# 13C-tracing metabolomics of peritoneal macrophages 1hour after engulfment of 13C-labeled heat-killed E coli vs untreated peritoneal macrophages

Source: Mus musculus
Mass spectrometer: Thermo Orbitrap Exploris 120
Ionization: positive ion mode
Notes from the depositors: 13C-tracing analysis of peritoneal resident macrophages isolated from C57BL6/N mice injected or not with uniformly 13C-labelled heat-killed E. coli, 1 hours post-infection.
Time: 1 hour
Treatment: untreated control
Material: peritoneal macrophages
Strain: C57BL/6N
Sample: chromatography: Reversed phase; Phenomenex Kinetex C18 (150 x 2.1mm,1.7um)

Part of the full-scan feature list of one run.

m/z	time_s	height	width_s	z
213.577	34	1.2e5	1	-
188.212	34	1.2e5	3	-
276.156	34	1.2e5	1	-
244.947	34	1.1e5	2	-
227.945	34	1.0e5	2	-
124.584	34	9.6e4	1	-
234.145	34	8.4e4	1	-
74.096	34	7.5e4	10	-
296.971	34	6.6e4	2	-
133.097	34	5.4e5	1	-
156.077	34	3.6e5	2	-
218.223	34	3.2e5	3	-
204.207	34	2.3e5	3	-
202.228	34	2.0e5	4	-
325.092	34	2.0e5	2	-
116.071	34	1.7e5	1	-
153.133	34	1.7e5	1	-
72.081	34	1.7e5	2	-
300.916	34	1.1e5	1	-
115.087	34	8.9e4	1	-
161.128	34	6.4e4	2	-
152.947	34	1.1e6	1	-
282.905	34	5.1e5	1	-
170.958	34	3.8e5	1	-
245.186	34	2.9e5	2	-
554.855	34	2.6e5	1	-
758.816	34	1.6e5	2	-
560.872	35	1.1e6	1	-
272.944	35	1.1e6	1	-
628.859	35	8.5e5	1	1
696.847	35	8.4e5	1	-
340.932	35	6.2e5	1	-
188.176	35	5.8e5	2	-
204.957	35	5.5e5	1	-
408.919	35	5.5e5	1	-
764.834	35	5.5e5	1	1
304.896	35	5.4e5	1	-
832.821	35	5.3e5	1	1
476.907	35	4.0e5	1	-
544.894	35	3.8e5	1	-
801.835	35	3.4e5	1	-
631.868	35	3.1e5	1	-
372.883	35	3.1e5	1	-
612.882	35	3.1e5	1	-
900.809	35	3.0e5	1	-
508.858	35	2.8e5	1	-
680.869	35	2.7e5	1	-
193.974	35	2.5e5	1	-
576.846	35	2.5e5	1	-
748.857	35	2.0e5	1	-
216.207	35	1.9e5	2	-
263.146	35	1.8e5	3	-
780.807	35	1.7e5	1	-
134.069	35	1.7e5	1	-
274.942	35	1.6e5	1	-
848.796	35	1.4e5	1	-
89.107	35	1.3e5	3	-
169.095	35	1.3e5	1	-
725.860	35	1.2e5	1	-
189.160	35	7.8e5	2	-
767.842	35	4.1e5	1	-
665.861	35	3.9e5	1	-
699.855	35	3.9e5	1	-
741.836	35	3.4e5	1	1
733.849	35	3.4e5	1	-
440.871	35	3.4e5	1	-
707.842	35	3.3e5	1	-
775.829	35	3.2e5	1	-
809.823	35	2.8e5	1	-
673.848	35	2.7e5	1	-
843.817	35	2.5e5	1	-
877.810	35	2.3e5	1	-
644.833	35	2.2e5	1	-
835.830	35	2.2e5	1	-
712.821	35	2.2e5	1	-
170.165	35	2.1e5	2	-
869.824	35	1.9e5	1	-
783.816	35	1.9e5	1	-
639.854	35	1.8e5	1	-
597.874	35	1.7e5	1	-
816.844	35	1.6e5	1	-
715.829	35	1.4e5	1	-
937.810	35	1.2e5	1	-
184.181	35	1.1e5	1	-
246.181	35	9.5e4	1	-
313.036	35	9.2e4	1	-
200.176	35	8.2e4	1	-
880.819	35	1.2e6	1	1
804.845	35	1.2e6	1	-
600.883	35	9.8e5	1	-
872.832	35	8.7e5	1	-
914.813	35	7.9e5	1	-
888.806	35	7.9e5	1	1
608.869	35	7.8e5	1	-
948.807	35	6.5e5	1	-
745.346	35	6.4e5	1	2
974.814	35	5.9e5	1	-
677.358	35	4.8e5	1	2
813.334	35	4.7e5	1	2
70.542	35	4.6e5	1	-
940.820	35	4.5e5	1	-
669.372	35	4.4e5	1	-
711.353	35	4.4e5	1	2
779.340	35	4.3e5	1	2
703.365	35	4.1e5	1	-
737.359	35	4.1e5	1	2
78.096	35	4.0e5	1	-
218.186	35	3.7e5	2	-
847.327	35	3.6e5	1	2
821.321	35	3.5e5	1	2
719.339	35	3.3e5	1	-
771.353	35	3.2e5	1	-
635.378	35	3.1e5	1	-
805.347	35	3.0e5	1	-
753.333	35	2.9e5	1	2
85.651	35	2.8e5	1	-
685.346	35	2.7e5	1	2
643.365	35	2.6e5	1	2
839.341	35	2.5e5	1	-
219.083	35	2.1e5	2	-
574.876	35	2.1e5	1	-
93.205	35	1.8e5	1	-
749.822	35	1.7e5	1	-
681.835	35	1.6e5	1	-
197.101	35	1.6e5	2	-
941.322	35	1.4e5	1	-
945.798	35	1.1e5	1	-
609.371	35	1.1e5	1	-
916.784	35	7.8e4	1	-
202.078	36	1.3e6	19	-
462.862	36	1.2e6	1	-
684.844	36	1.2e6	1	1
122.925	36	1.2e6	1	-
394.874	36	1.1e6	1	-
425.215	36	1.0e6	2	1
734.812	36	9.6e5	1	1
530.849	36	8.9e5	1	-
598.837	36	8.7e5	1	-
666.824	36	8.6e5	1	-
760.819	36	7.9e5	1	1
828.807	36	7.9e5	1	1
802.800	36	7.7e5	1	-
692.832	36	7.4e5	1	1
726.825	36	7.4e5	1	-
794.812	36	7.4e5	1	-
326.887	36	7.2e5	1	-
870.787	36	6.9e5	1	-
862.800	36	6.9e5	1	-
956.794	36	5.6e5	1	-
616.857	36	4.9e5	1	-
658.837	36	4.8e5	1	-
896.794	36	4.7e5	1	-
930.787	36	4.6e5	1	-
938.774	36	4.6e5	1	-
190.912	36	3.7e5	1	-
889.308	36	3.6e5	1	2
700.818	36	3.5e5	1	-
964.782	36	3.4e5	1	-
787.327	36	3.4e5	1	-
768.805	36	3.2e5	1	-
365.193	36	3.1e5	2	-
873.334	36	3.0e5	1	-
881.321	36	3.0e5	1	2
652.849	36	2.9e5	1	-
915.315	36	2.9e5	1	-
601.384	36	2.7e5	1	-
788.826	36	2.6e5	1	-
265.112	36	2.6e5	2	-
441.189	36	2.4e5	2	1
156.042	36	2.4e5	2	-
232.202	36	2.4e5	2	-
464.859	36	2.2e5	1	-
79.871	36	2.1e5	1	-
72.317	36	2.0e5	1	-
795.314	36	1.7e5	1	-
176.936	36	1.5e5	1	-
189.135	36	1.4e5	2	-
193.131	36	9.1e4	2	-
185.115	36	8.0e4	2	-
351.057	36	6.4e5	1	-
144.063	36	6.1e5	1	-
124.923	36	2.3e5	1	-
357.250	36	1.9e5	1	-
204.089	36	7.4e4	3	-
237.973	36	9.2e5	1	-
207.972	36	5.7e5	1	-
185.990	36	5.5e5	1	-
277.062	36	5.2e5	1	-
299.044	36	4.4e5	1	-
150.014	36	2.4e5	1	-
223.946	36	1.1e5	1	-
122.081	36	8.3e5	2	-
206.894	36	8.1e5	1	-
164.008	36	7.5e5	1	-
280.847	36	7.3e5	1	-
90.055	36	7.1e5	1	-
208.891	36	5.3e5	1	-
191.040	36	4.4e5	1	-
106.050	36	4.4e5	1	-
280.092	36	3.7e5	1	-
